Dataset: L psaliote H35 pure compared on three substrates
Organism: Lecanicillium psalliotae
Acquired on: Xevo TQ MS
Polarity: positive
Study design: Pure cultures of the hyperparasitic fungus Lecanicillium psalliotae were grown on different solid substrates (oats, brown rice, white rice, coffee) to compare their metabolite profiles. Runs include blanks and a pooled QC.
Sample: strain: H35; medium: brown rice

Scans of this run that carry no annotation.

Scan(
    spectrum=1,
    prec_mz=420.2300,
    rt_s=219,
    ions=[(169.1320, 30.8), (180.1004, 22.7), (250.0855, 28.0), (250.1257, 40.7), (252.0646, 20.7), (277.0737, 21.7), (282.0781, 23.6), (283.0571, 24.3), (345.0544, 21.7), (350.2141, 50.3), (380.1300, 29.7), (390.1218, 60.5), (391.1267, 21.3), (402.0527, 24.3), (403.2230, 100.0), (404.1214, 27.7), (404.2126, 26.8), (406.1359, 23.6)]
)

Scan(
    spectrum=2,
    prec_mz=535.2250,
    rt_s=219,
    ions=[(111.0779, 36.3), (135.0441, 65.5), (257.0774, 51.5), (259.0932, 51.8), (260.0937, 32.7), (274.1095, 54.0), (285.0750, 42.9), (299.0910, 59.2), (303.0891, 37.1), (326.1017, 48.3), (354.0974, 41.1), (378.1308, 100.0), (379.1277, 34.8), (382.1033, 32.1), (382.1295, 40.0), (442.1472, 65.5), (516.1585, 48.6), (519.1911, 69.4)]
)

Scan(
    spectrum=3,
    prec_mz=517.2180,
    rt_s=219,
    ions=[(102.0924, 47.9), (109.0665, 34.8), (135.0447, 64.8), (154.0862, 64.3), (166.0475, 31.3), (180.0670, 42.4), (193.0507, 36.0), (219.1013, 32.1), (222.1168, 32.0), (241.0872, 37.7), (262.1058, 33.7), (270.1042, 30.4), (288.1233, 52.0), (299.0916, 42.9), (325.1056, 35.2), (499.1996, 35.2), (501.1856, 29.8), (517.2142, 100.0)]
)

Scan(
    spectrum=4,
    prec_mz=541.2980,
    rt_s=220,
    ions=[(201.0990, 4.4), (243.1122, 4.0), (271.1069, 7.2), (289.1169, 7.6), (368.1346, 100.0), (369.1366, 18.6), (411.2144, 4.9), (494.1934, 4.1), (512.2019, 9.3), (524.1185, 4.3)]
)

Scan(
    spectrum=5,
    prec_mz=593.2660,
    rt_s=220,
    ions=[(86.0988, 74.1), (135.0442, 54.4), (154.0823, 39.7), (180.0669, 98.5), (217.0898, 40.8), (238.0960, 46.5), (288.1152, 100.0), (341.1015, 48.0), (341.1412, 43.0), (471.1572, 44.2), (479.1765, 45.7), (481.0746, 69.9), (493.1748, 41.2), (531.2336, 40.3), (562.2286, 54.5), (563.1952, 40.3), (575.2053, 65.1), (576.2047, 68.7)]
)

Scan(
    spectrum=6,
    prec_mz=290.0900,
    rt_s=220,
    ions=[(109.0645, 24.5), (135.0422, 22.2), (137.0569, 24.8), (154.0882, 39.7), (180.0648, 74.5), (181.0644, 33.6), (190.0493, 31.9), (204.0984, 24.4), (213.1014, 34.6), (231.1061, 32.4), (232.0978, 95.4), (244.1306, 22.0), (248.1219, 35.4), (259.1098, 100.0), (271.1057, 40.4), (272.1255, 35.4), (276.1625, 23.4), (277.0547, 25.4)]
)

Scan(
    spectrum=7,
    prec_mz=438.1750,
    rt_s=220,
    ions=[(215.1052, 33.0), (257.1290, 55.4), (259.1320, 38.7), (263.1347, 30.4), (273.1216, 81.0), (284.1328, 30.7), (285.1150, 48.6), (310.1071, 33.3), (324.1005, 46.2), (325.1071, 72.8), (326.1394, 40.2), (378.1799, 44.3), (394.1646, 61.7), (395.1689, 41.3), (396.1778, 41.3), (406.1406, 43.4), (420.1789, 100.0), (422.1595, 48.6)]
)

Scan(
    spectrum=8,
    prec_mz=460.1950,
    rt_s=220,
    ions=[(259.1406, 9.3), (273.1230, 45.7), (274.1251, 22.7), (291.1324, 7.5), (295.1063, 9.5), (313.1177, 21.5), (333.1449, 14.2), (339.0955, 21.4), (357.1095, 16.3), (360.1234, 14.6), (361.1387, 100.0), (362.1438, 21.8), (398.2066, 9.0), (424.1848, 17.1), (427.1512, 6.9), (441.1845, 6.6), (442.1964, 23.1), (443.1938, 10.1)]
)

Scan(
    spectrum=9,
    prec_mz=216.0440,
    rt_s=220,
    ions=[(128.0614, 8.7), (134.0585, 8.0), (144.0584, 6.5), (145.0604, 7.6), (145.0697, 11.8), (158.0619, 6.8), (160.0712, 7.1), (172.0756, 6.7), (174.0533, 8.1), (174.0638, 6.5), (186.0560, 7.9), (188.0666, 8.2), (188.1005, 11.1), (200.0303, 7.4), (201.0567, 7.8), (201.0780, 100.0), (202.0259, 7.1), (202.0763, 12.9)]
)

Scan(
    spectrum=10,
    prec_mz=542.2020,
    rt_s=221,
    ions=[(368.1357, 100.0), (369.1382, 20.5)]
)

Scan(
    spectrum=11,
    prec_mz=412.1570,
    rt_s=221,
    ions=[(231.0665, 12.8), (241.0878, 38.9), (248.1218, 12.2), (269.1248, 13.8), (271.0988, 12.0), (284.1294, 15.2), (296.1114, 23.1), (297.1112, 42.6), (298.0827, 15.1), (299.0931, 100.0), (300.1015, 11.7), (350.1784, 11.9), (368.1452, 18.9), (368.1962, 14.9), (394.1735, 27.8), (394.2040, 23.0), (395.1593, 13.6), (412.1536, 39.9)]
)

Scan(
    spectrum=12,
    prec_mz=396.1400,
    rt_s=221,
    ions=[(162.0546, 39.6), (202.0802, 32.2), (216.0853, 37.5), (225.0901, 38.0), (231.0914, 31.3), (232.1254, 43.0), (256.0984, 37.3), (258.1381, 69.8), (274.1271, 37.0), (275.1362, 100.0), (283.0984, 33.3), (294.1147, 33.2), (296.0992, 31.0), (297.0662, 51.1), (354.1216, 37.7), (368.1789, 42.2), (378.1666, 37.4), (380.1303, 65.1)]
)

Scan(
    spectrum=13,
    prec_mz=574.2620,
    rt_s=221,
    ions=[(135.0431, 47.3), (154.0883, 53.6), (155.1150, 48.1), (180.0656, 46.7), (197.1247, 52.0), (199.1832, 48.5), (215.1334, 59.5), (229.1527, 100.0), (249.0883, 46.9), (255.1112, 66.4), (328.1685, 50.4), (458.1119, 56.6), (473.1525, 92.3), (475.1610, 49.8), (542.2113, 49.3), (555.1981, 49.8), (557.2326, 51.0), (559.2741, 49.3)]
)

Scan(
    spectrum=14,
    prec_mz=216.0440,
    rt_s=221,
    ions=[(81.0719, 6.0), (117.0725, 6.9), (128.0641, 6.9), (130.0643, 7.9), (146.0664, 6.3), (163.0775, 6.3), (172.0747, 9.4), (174.0859, 7.4), (175.0517, 6.5), (188.0683, 7.0), (188.1059, 9.0), (198.0661, 12.2), (199.0691, 8.5), (200.0344, 14.0), (200.0667, 7.5), (201.0777, 100.0), (202.0811, 9.3), (202.0915, 6.4)]
)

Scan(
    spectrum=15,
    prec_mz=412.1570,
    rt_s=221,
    ions=[(135.0443, 51.3), (137.0602, 63.3), (177.0463, 50.6), (180.0622, 45.3), (240.1565, 44.8), (241.0845, 64.3), (260.1361, 60.2), (274.1111, 43.5), (284.1175, 76.6), (299.0913, 100.0), (300.1010, 41.1), (311.0538, 50.7), (333.0436, 51.8), (339.0890, 92.3), (367.0830, 43.8), (394.1694, 53.0), (395.1570, 55.4), (396.1751, 40.0)]
)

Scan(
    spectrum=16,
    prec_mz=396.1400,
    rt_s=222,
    ions=[(161.0678, 35.5), (162.0783, 29.0), (193.0844, 28.5), (227.1099, 34.2), (250.0468, 55.2), (271.0980, 42.0), (296.0632, 28.5), (297.0727, 100.0), (299.0901, 49.5), (317.0548, 28.4), (353.0964, 29.4), (354.1355, 58.4), (369.0944, 33.8), (369.1270, 46.3), (379.0708, 44.4), (380.1197, 38.4), (380.1422, 30.4), (396.1349, 85.7)]
)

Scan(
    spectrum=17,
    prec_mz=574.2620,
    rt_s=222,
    ions=[(70.0663, 44.1), (86.0958, 45.1), (135.0457, 49.6), (141.1011, 40.1), (154.0844, 37.3), (173.0952, 43.6), (182.1183, 38.2), (194.0820, 42.7), (229.1511, 62.8), (229.1630, 34.1), (288.1241, 38.0), (329.2260, 45.4), (460.1208, 45.2), (555.1943, 38.7), (556.2125, 48.5), (557.2089, 34.4), (558.1978, 100.0), (559.2520, 51.7)]
)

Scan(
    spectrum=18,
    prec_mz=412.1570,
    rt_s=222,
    ions=[(186.1188, 25.8), (218.1389, 100.0), (232.0907, 26.5), (241.0926, 28.3), (267.0585, 23.5), (284.1161, 23.6), (297.0669, 23.8), (297.1129, 33.5), (299.0898, 66.3), (300.1156, 27.7), (326.1088, 24.5), (336.0848, 29.2), (352.1154, 26.7), (370.2098, 27.6), (386.1206, 59.9), (394.1588, 23.3), (397.0983, 27.3), (412.1614, 61.5)]
)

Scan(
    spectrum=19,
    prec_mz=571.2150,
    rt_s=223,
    ions=[(294.0763, 7.9), (296.0914, 13.6), (310.0676, 5.0), (310.1053, 7.1), (326.1012, 11.1), (354.0976, 37.0), (355.1009, 13.1), (378.0609, 8.9), (382.0931, 32.4), (383.0958, 5.6), (394.0893, 5.1), (440.1005, 9.3), (457.1204, 9.6), (507.1746, 5.1), (535.1716, 5.7), (553.1804, 100.0), (554.1820, 35.2), (555.1883, 8.0)]
)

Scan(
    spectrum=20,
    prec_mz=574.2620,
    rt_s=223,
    ions=[(70.0645, 28.2), (120.0831, 47.6), (135.0450, 40.3), (154.0839, 39.2), (180.0696, 35.2), (197.0706, 27.4), (229.1552, 54.5), (248.0930, 37.9), (263.1378, 31.5), (355.1037, 31.5), (356.1044, 55.9), (374.1143, 52.5), (546.1226, 39.3), (555.1838, 100.0), (556.1901, 60.4), (557.1679, 34.3), (558.1768, 31.5), (559.2670, 49.5)]
)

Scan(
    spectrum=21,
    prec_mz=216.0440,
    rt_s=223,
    ions=[(128.0659, 34.8), (142.0634, 31.5), (145.0887, 24.3), (158.0575, 37.4), (162.0927, 29.8), (164.0695, 37.2), (172.0822, 29.6), (174.0923, 48.4), (175.0710, 47.0), (176.0455, 34.3), (188.0760, 24.5), (191.0809, 28.6), (199.0361, 27.1), (199.0767, 25.7), (201.0835, 100.0), (202.0783, 51.6), (204.0952, 35.3), (214.1021, 25.3)]
)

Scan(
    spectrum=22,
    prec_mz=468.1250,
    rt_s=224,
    ions=[(86.0966, 58.7), (199.1799, 49.8), (227.1742, 16.2), (245.1859, 28.3), (292.0627, 14.5), (316.0584, 16.8), (320.0577, 12.3), (348.0874, 18.5), (376.0820, 58.0), (377.0818, 17.2), (380.1634, 7.5), (394.0914, 100.0), (395.0982, 14.5), (418.0861, 8.7), (423.2050, 83.2), (424.2060, 12.7), (454.1542, 8.2), (468.1258, 12.7)]
)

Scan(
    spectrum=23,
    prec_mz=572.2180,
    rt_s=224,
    ions=[(215.1352, 14.6), (282.0775, 14.7), (284.0898, 13.7), (296.0932, 19.1), (310.1044, 16.4), (326.1026, 15.4), (343.2385, 16.6), (344.2430, 15.7), (354.0945, 40.9), (355.0978, 18.6), (356.1060, 18.3), (378.0527, 15.1), (382.0908, 38.2), (383.0917, 14.8), (440.0922, 15.0), (522.1942, 12.6), (553.1820, 100.0), (554.1802, 59.1)]
)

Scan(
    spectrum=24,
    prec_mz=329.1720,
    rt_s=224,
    ions=[(93.0699, 29.5), (192.0629, 26.3), (216.1003, 32.5), (258.1717, 49.1), (260.1172, 27.4), (267.1685, 36.2), (285.0423, 26.6), (285.1884, 38.9), (286.1963, 32.7), (310.0789, 40.0), (310.1053, 42.3), (311.0799, 27.0), (313.0747, 35.6), (313.0995, 29.7), (313.1902, 100.0), (314.1008, 27.2), (315.0891, 30.4), (316.1818, 52.3)]
)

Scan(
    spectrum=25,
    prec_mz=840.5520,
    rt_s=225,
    ions=[(86.0978, 48.5), (135.0438, 11.0), (140.0698, 38.8), (154.0850, 21.4), (160.1324, 68.1), (162.0504, 13.2), (248.0941, 15.0), (249.0957, 12.2), (262.0979, 14.4), (273.2185, 100.0), (274.1075, 31.2), (296.0722, 13.3), (315.1688, 16.0), (336.1276, 11.1), (441.1252, 14.6), (456.2202, 11.4), (633.1646, 17.8), (825.2393, 14.9)]
)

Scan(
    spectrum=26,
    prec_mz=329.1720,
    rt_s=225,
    ions=[(128.0633, 30.6), (158.0592, 39.7), (161.0660, 30.4), (224.0914, 35.9), (246.0555, 28.8), (271.0641, 37.1), (274.1362, 42.5), (284.0945, 43.7), (284.1169, 32.1), (285.1977, 35.9), (286.1145, 36.5), (310.1212, 74.0), (311.0947, 34.6), (311.1089, 31.9), (312.1203, 33.1), (313.1927, 100.0), (314.1732, 39.7), (316.1750, 41.0)]
)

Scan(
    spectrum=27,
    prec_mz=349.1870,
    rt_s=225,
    ions=[(137.0608, 37.4), (154.0865, 53.9), (180.0646, 65.8), (195.0635, 40.4), (223.0962, 26.4), (248.1220, 20.8), (272.1246, 81.2), (273.1381, 24.7), (290.1304, 28.1), (290.1467, 40.2), (291.1351, 21.5), (309.0706, 21.4), (332.1105, 100.0), (332.1460, 28.4), (332.2227, 25.5), (333.1168, 43.3), (334.1195, 23.2), (334.1364, 44.5)]
)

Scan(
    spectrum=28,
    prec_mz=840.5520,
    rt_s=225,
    ions=[(86.0982, 71.3), (109.0625, 35.0), (140.0702, 44.8), (154.0879, 53.4), (160.1337, 61.6), (166.0515, 31.7), (172.0941, 65.2), (262.1035, 49.7), (273.2161, 100.0), (280.1178, 51.0), (288.1237, 31.7), (297.1339, 36.3), (328.1107, 46.8), (382.1002, 31.2), (468.2814, 85.3), (504.2837, 50.1), (512.1451, 37.4), (532.2412, 30.9)]
)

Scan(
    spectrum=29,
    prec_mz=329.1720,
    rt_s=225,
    ions=[(137.9696, 35.1), (154.0512, 35.9), (189.0488, 29.4), (216.1029, 100.0), (224.0903, 31.5), (231.0685, 30.8), (241.0833, 32.7), (284.1132, 35.9), (287.1170, 30.6), (289.0721, 31.7), (304.1403, 41.0), (310.0772, 32.1), (311.0905, 34.1), (312.0591, 35.5), (312.1311, 46.5), (313.1311, 44.8), (313.1862, 45.5), (315.0777, 44.2)]
)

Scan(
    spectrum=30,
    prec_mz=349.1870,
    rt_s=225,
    ions=[(119.0909, 16.4), (137.0546, 18.2), (154.0829, 27.0), (180.0657, 49.9), (208.0428, 21.1), (244.1323, 23.9), (272.1263, 37.7), (290.1397, 41.4), (304.1466, 17.2), (308.1575, 21.8), (320.0576, 48.8), (321.0617, 26.1), (330.0974, 19.4), (332.1124, 100.0), (332.1390, 50.8), (333.1387, 22.2), (334.1324, 26.6), (349.1899, 20.1)]
)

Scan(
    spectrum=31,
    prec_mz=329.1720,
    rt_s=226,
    ions=[(81.0666, 34.1), (120.0809, 40.1), (130.0702, 35.6), (166.0511, 33.5), (216.1017, 76.2), (217.0961, 81.0), (283.0872, 37.0), (284.0516, 36.9), (285.1929, 56.2), (286.0730, 32.4), (304.1434, 49.7), (311.0847, 100.0), (311.2014, 47.5), (312.0522, 36.9), (312.0794, 41.2), (313.0413, 32.1), (314.0820, 34.8), (314.1031, 49.2)]
)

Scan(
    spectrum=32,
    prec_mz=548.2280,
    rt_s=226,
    ions=[(86.0955, 55.4), (109.0640, 63.6), (135.0453, 69.6), (140.0702, 56.0), (154.0874, 61.9), (180.0650, 54.8), (262.1070, 78.7), (285.0737, 50.1), (288.1209, 99.8), (299.0885, 56.5), (351.0885, 52.5), (378.1350, 100.0), (379.0829, 48.6), (382.1271, 55.8), (416.0803, 59.8), (424.1360, 45.7), (531.2648, 47.6), (548.2320, 92.6)]
)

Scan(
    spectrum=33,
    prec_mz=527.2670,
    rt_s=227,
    ions=[(86.0972, 3.8), (135.0421, 6.4), (140.0705, 4.3), (200.1288, 7.5), (245.0915, 4.6), (271.1110, 4.3), (284.1999, 3.8), (396.1082, 7.3), (439.0469, 5.5), (449.0350, 5.2), (467.0467, 12.8), (469.0403, 4.0), (491.0418, 11.6), (492.0466, 6.2), (509.0541, 100.0), (509.2451, 6.4), (510.0586, 56.2), (511.0555, 23.7)]
)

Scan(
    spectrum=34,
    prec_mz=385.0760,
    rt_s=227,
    ions=[(137.0638, 45.7), (151.0432, 65.6), (167.0687, 100.0), (167.0788, 59.7), (181.0482, 77.0), (271.0589, 48.1), (273.0422, 44.7), (302.1386, 50.2), (325.1115, 46.6), (356.0680, 58.1), (357.1215, 54.1), (359.1434, 51.9), (367.0840, 94.6), (368.0751, 52.4), (368.1121, 59.0), (369.0930, 44.0), (370.0860, 92.4), (370.1096, 65.7)]
)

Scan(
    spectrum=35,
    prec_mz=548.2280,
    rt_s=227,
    ions=[(86.0958, 33.3), (135.0438, 100.0), (154.0877, 87.3), (155.0922, 34.3), (180.0674, 74.1), (241.0891, 33.4), (248.0900, 35.8), (262.1096, 81.0), (288.1201, 69.9), (292.1159, 38.1), (309.0766, 50.7), (351.0872, 80.1), (352.0865, 39.2), (366.1199, 34.0), (379.0795, 38.2), (420.1432, 50.0), (451.1324, 35.2), (530.1989, 38.1)]
)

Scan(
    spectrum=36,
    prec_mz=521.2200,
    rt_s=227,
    ions=[(70.0653, 56.2), (86.0968, 100.0), (120.0789, 60.5), (135.0421, 44.4), (159.0902, 61.5), (166.0508, 47.9), (183.1475, 77.4), (193.0465, 50.3), (203.0702, 45.8), (244.1048, 45.4), (262.1064, 64.8), (286.1064, 43.4), (325.0970, 47.5), (332.0894, 51.2), (373.1325, 44.2), (410.1998, 58.4), (503.1799, 51.7), (521.2229, 97.2)]
)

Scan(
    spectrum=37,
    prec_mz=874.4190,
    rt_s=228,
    ions=[(86.0968, 14.7), (109.0636, 23.0), (120.0821, 62.9), (135.0417, 13.6), (154.0854, 21.1), (166.0496, 12.5), (180.0644, 19.7), (194.1169, 100.0), (195.1206, 14.2), (216.0323, 10.7), (248.0942, 16.6), (262.1057, 13.5), (274.1122, 10.8), (288.1216, 19.7), (307.2008, 64.7), (308.2043, 22.7), (775.2228, 9.9), (857.2812, 10.2)]
)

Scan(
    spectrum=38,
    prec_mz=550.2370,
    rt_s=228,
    ions=[(109.0646, 52.9), (135.0435, 69.4), (140.0695, 43.1), (154.0876, 76.1), (180.0667, 97.4), (193.0486, 55.3), (217.1048, 44.2), (222.0746, 50.3), (262.1057, 90.4), (288.1240, 72.7), (311.0771, 42.1), (341.1006, 39.1), (351.0805, 75.2), (379.0781, 65.2), (436.1633, 54.4), (437.0816, 36.9), (437.1501, 42.4), (535.2359, 100.0)]
)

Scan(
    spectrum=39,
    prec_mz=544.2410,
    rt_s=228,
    ions=[(86.0966, 47.7), (135.0403, 56.1), (232.1035, 81.1), (234.1146, 58.6), (271.1118, 58.2), (303.1074, 58.1), (314.1085, 50.6), (330.1798, 55.2), (352.1377, 55.7), (367.0691, 48.2), (420.1440, 75.0), (464.0494, 50.0), (502.2001, 51.7), (508.2042, 56.1), (511.1541, 64.5), (526.1280, 49.4), (526.1899, 100.0), (527.2117, 99.3)]
)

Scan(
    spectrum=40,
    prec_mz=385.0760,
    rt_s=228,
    ions=[(167.0715, 87.2), (239.0513, 40.3), (271.0589, 50.1), (272.0596, 37.3), (281.0815, 45.6), (298.1124, 34.7), (302.0860, 41.2), (341.1582, 34.1), (356.0515, 44.3), (356.1109, 100.0), (356.1255, 36.2), (357.1304, 55.2), (367.0762, 61.1), (367.0979, 48.4), (367.1504, 42.3), (368.0703, 33.8), (369.1287, 31.7), (371.1228, 43.5)]
)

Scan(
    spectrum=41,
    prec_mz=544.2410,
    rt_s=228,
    ions=[(125.0159, 58.0), (135.0423, 78.8), (150.0544, 55.3), (180.0629, 54.1), (206.0821, 46.0), (267.1140, 100.0), (275.0945, 44.3), (289.1081, 44.9), (373.1203, 85.0), (398.1541, 44.0), (444.1765, 55.8), (445.1398, 49.5), (470.1224, 79.0), (513.2338, 53.7), (526.1190, 54.2), (526.1927, 55.7), (527.1799, 60.2), (529.1815, 55.8)]
)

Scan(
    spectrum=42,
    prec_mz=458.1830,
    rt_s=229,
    ions=[(257.1284, 22.9), (258.1360, 28.6), (273.1238, 100.0), (274.1268, 18.4), (275.1381, 20.7), (285.1239, 8.0), (313.1170, 7.5), (331.1290, 12.5), (341.1131, 14.1), (347.1235, 13.2), (359.1241, 89.5), (360.1266, 16.3), (361.1376, 16.8), (379.1652, 8.0), (396.1920, 24.4), (422.1705, 35.6), (423.1749, 9.9), (440.1811, 23.0)]
)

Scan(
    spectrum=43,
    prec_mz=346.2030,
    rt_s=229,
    ions=[(138.0133, 19.2), (154.0849, 33.0), (169.0924, 26.1), (180.0642, 19.9), (245.0795, 18.7), (285.1908, 27.5), (287.1976, 24.0), (290.1379, 22.5), (306.0344, 20.3), (307.1241, 23.6), (314.1336, 42.5), (320.0594, 23.5), (321.0584, 82.2), (328.2292, 100.0), (329.0635, 23.1), (329.2047, 22.3), (329.2289, 42.7), (346.1983, 22.8)]
)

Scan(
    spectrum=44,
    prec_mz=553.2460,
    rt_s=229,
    ions=[(85.0655, 23.0), (135.0491, 26.4), (155.0717, 38.1), (228.1244, 23.0), (323.0904, 47.0), (325.1045, 38.9), (327.0864, 28.1), (341.0983, 43.9), (351.0869, 94.1), (352.0881, 30.5), (353.0968, 26.0), (369.0973, 100.0), (379.0756, 22.0), (397.0907, 55.1), (535.2111, 39.2), (537.2398, 48.1), (538.2423, 30.5), (553.2538, 28.9)]
)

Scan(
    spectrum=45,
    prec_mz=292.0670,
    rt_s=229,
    ions=[(87.0439, 44.7), (229.1021, 3.3), (237.0034, 14.0), (237.9985, 3.1), (274.1056, 15.0), (276.1224, 100.0), (277.1277, 12.7)]
)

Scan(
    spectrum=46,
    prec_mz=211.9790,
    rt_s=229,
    ions=[(96.0024, 6.9), (129.0661, 6.3), (136.0472, 5.6), (151.0098, 7.5), (157.0634, 6.5), (165.0688, 5.7), (167.0641, 14.8), (168.0808, 5.4), (169.0815, 6.8), (179.0019, 15.2), (183.0816, 6.5), (186.0842, 8.1), (187.0733, 10.2), (193.0503, 13.9), (195.0605, 8.8), (197.0144, 100.0), (198.0153, 5.9), (198.0687, 14.3)]
)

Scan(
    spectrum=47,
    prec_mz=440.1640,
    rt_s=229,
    ions=[(135.0446, 35.0), (140.0694, 31.3), (141.1031, 27.0), (162.0561, 31.8), (169.0987, 47.2), (201.0223, 29.2), (215.0658, 35.2), (257.1314, 48.3), (258.1368, 65.2), (273.1250, 100.0), (274.1280, 23.7), (275.1419, 58.0), (324.1110, 23.5), (355.2013, 29.9), (395.0717, 31.0), (396.1922, 32.1), (422.1755, 24.2), (440.1620, 41.0)]
)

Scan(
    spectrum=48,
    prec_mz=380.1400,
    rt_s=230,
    ions=[(194.0843, 36.2), (209.0770, 100.0), (219.0671, 29.2), (220.0547, 29.7), (244.0955, 26.2), (274.1470, 28.9), (276.1227, 24.9), (311.0908, 31.4), (337.0679, 28.9), (337.1063, 30.1), (337.3252, 26.6), (339.1137, 25.4), (348.1350, 56.4), (351.0900, 68.2), (351.1670, 36.0), (352.1365, 35.9), (361.0674, 25.2), (361.1434, 34.0)]
)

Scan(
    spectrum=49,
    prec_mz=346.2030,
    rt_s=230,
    ions=[(107.0878, 54.8), (154.0852, 55.6), (164.0685, 50.7), (180.0632, 62.5), (193.0462, 52.4), (219.1050, 52.2), (230.1807, 52.4), (272.1232, 100.0), (290.1461, 56.6), (315.0554, 62.1), (321.0874, 91.5), (327.1066, 56.3), (328.1222, 51.3), (328.1702, 52.4), (329.0638, 66.4), (330.1709, 59.2), (331.1737, 54.0), (332.1540, 72.6)]
)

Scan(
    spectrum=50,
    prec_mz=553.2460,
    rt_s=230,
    ions=[(109.0637, 27.7), (140.0784, 27.4), (189.0885, 26.4), (213.1597, 25.4), (254.1148, 28.5), (311.0950, 62.9), (323.0909, 40.2), (351.0852, 100.0), (368.1328, 48.2), (369.0931, 62.4), (397.0910, 40.2), (408.0871, 31.2), (422.1354, 26.3), (439.1194, 29.7), (466.2061, 31.6), (478.1524, 28.8), (535.2288, 31.5), (553.2451, 87.0)]
)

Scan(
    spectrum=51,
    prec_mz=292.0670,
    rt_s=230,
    ions=[(87.0440, 40.2), (237.0023, 12.2), (276.1230, 100.0), (277.1259, 14.9)]
)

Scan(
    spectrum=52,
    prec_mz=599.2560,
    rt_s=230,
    ions=[(86.0963, 43.5), (140.0696, 45.6), (154.0861, 100.0), (180.0659, 46.9), (193.0491, 26.5), (245.1873, 21.5), (262.1088, 51.8), (280.1147, 33.2), (288.1231, 47.7), (300.0896, 22.1), (441.2563, 31.5), (442.1575, 22.3), (486.0973, 32.1), (487.0940, 23.8), (582.1633, 23.6), (583.2511, 36.0), (584.1859, 28.6), (599.2607, 67.0)]
)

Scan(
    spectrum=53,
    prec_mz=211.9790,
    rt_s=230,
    ions=[(141.0742, 8.5), (155.0332, 8.0), (155.0863, 7.9), (167.0606, 100.0), (168.0626, 28.7), (174.0885, 8.2), (174.0965, 7.2), (179.0045, 14.1), (183.0256, 7.5), (185.0730, 19.5), (185.0988, 6.8), (187.0777, 7.0), (193.0513, 7.3), (195.0626, 18.4), (196.0601, 8.7), (197.0130, 49.0), (198.0670, 9.6), (198.0817, 18.2)]
)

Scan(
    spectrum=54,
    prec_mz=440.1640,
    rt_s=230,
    ions=[(86.0969, 39.2), (109.0632, 37.2), (111.0551, 37.3), (135.0429, 57.6), (137.0570, 41.7), (141.1036, 82.9), (160.1313, 50.3), (201.0186, 100.0), (216.1601, 37.9), (262.1275, 39.0), (286.1072, 77.3), (325.1072, 66.8), (341.1080, 38.8), (353.0563, 52.0), (355.0385, 44.6), (394.1657, 38.4), (422.1553, 43.6), (425.1530, 41.1)]
)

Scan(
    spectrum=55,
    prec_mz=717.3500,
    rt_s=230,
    ions=[(81.0356, 38.8), (86.0973, 34.0), (109.0280, 84.4), (109.0674, 31.6), (135.0429, 38.9), (140.0663, 32.2), (153.0531, 79.1), (154.0854, 72.1), (235.0978, 38.9), (262.1051, 100.0), (263.1372, 29.9), (288.1240, 61.7), (410.1529, 35.3), (427.1561, 33.8), (428.1706, 30.0), (454.1642, 49.2), (489.1807, 30.3), (533.1963, 35.4)]
)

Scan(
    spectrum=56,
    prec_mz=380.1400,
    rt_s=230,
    ions=[(182.1553, 50.4), (239.1174, 38.5), (244.0941, 63.2), (245.0908, 56.2), (262.1075, 69.6), (306.0792, 49.3), (308.1510, 43.3), (323.0907, 71.3), (335.0898, 68.3), (336.0982, 43.9), (336.1718, 47.3), (349.0564, 100.0), (351.0829, 48.4), (352.0785, 41.2), (361.0613, 46.1), (362.1559, 78.4), (364.1242, 46.8), (365.0718, 47.3)]
)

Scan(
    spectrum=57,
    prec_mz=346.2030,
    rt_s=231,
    ions=[(86.0980, 3.2), (130.0653, 3.5), (143.0691, 3.4), (143.0823, 4.3), (144.0803, 3.9), (159.0893, 6.2), (174.0913, 26.8), (216.1016, 100.0), (217.1046, 18.4), (230.1775, 11.1), (233.1257, 9.1), (258.1331, 32.0), (269.1951, 3.2), (277.0311, 3.2), (287.2133, 4.1), (305.1181, 4.0), (329.2161, 9.6), (331.0834, 3.2)]
)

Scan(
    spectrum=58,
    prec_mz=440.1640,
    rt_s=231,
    ions=[(140.0692, 42.0), (154.0899, 37.3), (178.1233, 37.1), (201.0205, 100.0), (203.0331, 38.4), (257.0847, 36.8), (259.0980, 38.7), (274.1133, 40.2), (327.1022, 39.4), (340.1897, 36.6), (367.0811, 36.9), (395.0821, 50.5), (398.1237, 45.6), (422.1580, 50.5), (423.2800, 40.9), (424.1695, 45.0), (424.2451, 35.9), (425.0895, 47.2)]
)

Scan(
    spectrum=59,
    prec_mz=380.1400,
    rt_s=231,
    ions=[(154.0874, 57.5), (157.0642, 66.5), (193.0446, 54.6), (258.0971, 51.8), (264.0831, 76.5), (265.0768, 74.1), (265.0942, 71.2), (266.0993, 67.7), (306.1006, 62.5), (323.0907, 53.1), (326.1180, 62.1), (336.1557, 88.8), (337.1492, 77.0), (349.1360, 61.3), (350.0864, 76.9), (363.1485, 82.1), (364.0801, 61.5), (364.1882, 100.0)]
)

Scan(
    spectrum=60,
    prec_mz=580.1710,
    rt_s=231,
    ions=[(140.0704, 47.1), (201.0175, 7.9), (231.0630, 9.9), (241.0503, 35.8), (257.0436, 11.6), (259.0561, 9.9), (298.1063, 7.8), (340.1181, 16.0), (407.0417, 7.3), (435.0742, 7.9), (460.0981, 7.2), (463.0696, 20.5), (481.0786, 100.0), (482.0775, 23.5), (482.0953, 8.4), (498.1167, 8.4), (534.1400, 7.5), (562.1423, 9.3)]
)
